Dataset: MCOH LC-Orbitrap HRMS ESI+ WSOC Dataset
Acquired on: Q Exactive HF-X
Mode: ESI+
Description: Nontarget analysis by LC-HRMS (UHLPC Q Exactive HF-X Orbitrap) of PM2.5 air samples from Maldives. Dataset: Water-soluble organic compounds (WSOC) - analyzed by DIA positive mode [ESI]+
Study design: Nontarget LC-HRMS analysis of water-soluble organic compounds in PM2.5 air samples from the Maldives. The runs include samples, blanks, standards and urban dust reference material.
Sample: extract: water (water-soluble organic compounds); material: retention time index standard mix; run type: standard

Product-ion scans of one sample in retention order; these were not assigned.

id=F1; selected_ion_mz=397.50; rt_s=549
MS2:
- 57.0702   50
- 59.0607   1000
- 71.0856   62
- 87.0501   111
- 89.0658   122
- 91.0595   63
- 101.0621   60
- 103.0414   58
- 133.0860   76
- 149.0235   88
END

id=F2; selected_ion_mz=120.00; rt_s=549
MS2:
- 58.0290   93
- 58.0654   1000
- 59.0607   211
- 59.0732   720
- 60.0447   581
- 62.9293   144
- 62.9998   97
- 95.0648   249
- 100.0792   206
- 118.0863   484
END

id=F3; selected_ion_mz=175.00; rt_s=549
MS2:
- 58.0654   462
- 59.0607   411
- 62.9293   455
- 65.0388   396
- 91.0595   842
- 118.0863   444
- 119.0493   1000
- 135.0441   213
- 138.9928   691
- 140.9910   316
END

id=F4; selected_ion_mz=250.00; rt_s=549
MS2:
- 59.0607   1000
- 65.0388   325
- 79.0591   264
- 89.0658   250
- 91.0595   628
- 93.0742   449
- 95.0535   202
- 107.0868   201
- 121.0649   242
- 165.0547   323
END

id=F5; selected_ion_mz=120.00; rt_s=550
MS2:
- 55.0546   110
- 58.0290   115
- 58.0654   1000
- 59.0607   230
- 59.0732   800
- 60.0446   666
- 62.9292   110
- 95.0647   266
- 100.0791   227
- 118.0863   517
END

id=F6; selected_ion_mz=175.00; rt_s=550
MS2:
- 58.0654   497
- 59.0606   385
- 62.9292   456
- 64.9274   221
- 65.0387   458
- 91.0594   893
- 98.9787   243
- 118.0863   430
- 119.0492   1000
- 138.9928   445
END

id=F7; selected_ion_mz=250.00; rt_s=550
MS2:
- 59.0606   1000
- 65.0388   397
- 79.0591   305
- 89.0658   264
- 91.0595   728
- 93.0742   526
- 95.0535   255
- 107.0868   233
- 121.0649   294
- 165.0547   336
END

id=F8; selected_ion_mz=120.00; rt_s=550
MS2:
- 58.0290   89
- 58.0654   1000
- 59.0607   204
- 59.0732   764
- 60.0446   526
- 62.9293   131
- 62.9998   95
- 95.0647   207
- 100.0791   172
- 118.0863   475
END

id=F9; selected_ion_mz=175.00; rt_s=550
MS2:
- 58.0654   541
- 59.0606   417
- 62.9292   601
- 64.9274   277
- 65.0387   448
- 91.0594   920
- 98.9788   243
- 118.0863   443
- 119.0492   1000
- 138.9928   508
END

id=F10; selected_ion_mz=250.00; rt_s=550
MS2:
- 59.0607   1000
- 62.9293   175
- 65.0388   309
- 79.0591   248
- 89.0658   234
- 91.0595   601
- 93.0742   404
- 95.0535   205
- 121.0649   245
- 165.0547   269
END

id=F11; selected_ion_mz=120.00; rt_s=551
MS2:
- 58.0290   107
- 58.0654   1000
- 59.0607   210
- 59.0732   732
- 60.0446   623
- 62.9293   135
- 91.0594   99
- 95.0647   224
- 100.0791   195
- 118.0863   453
END

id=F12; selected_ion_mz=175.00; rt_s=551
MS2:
- 58.0654   508
- 59.0606   411
- 62.9292   408
- 65.0387   383
- 91.0594   882
- 118.0863   451
- 119.0492   1000
- 135.0441   231
- 138.9928   711
- 140.9910   330
END
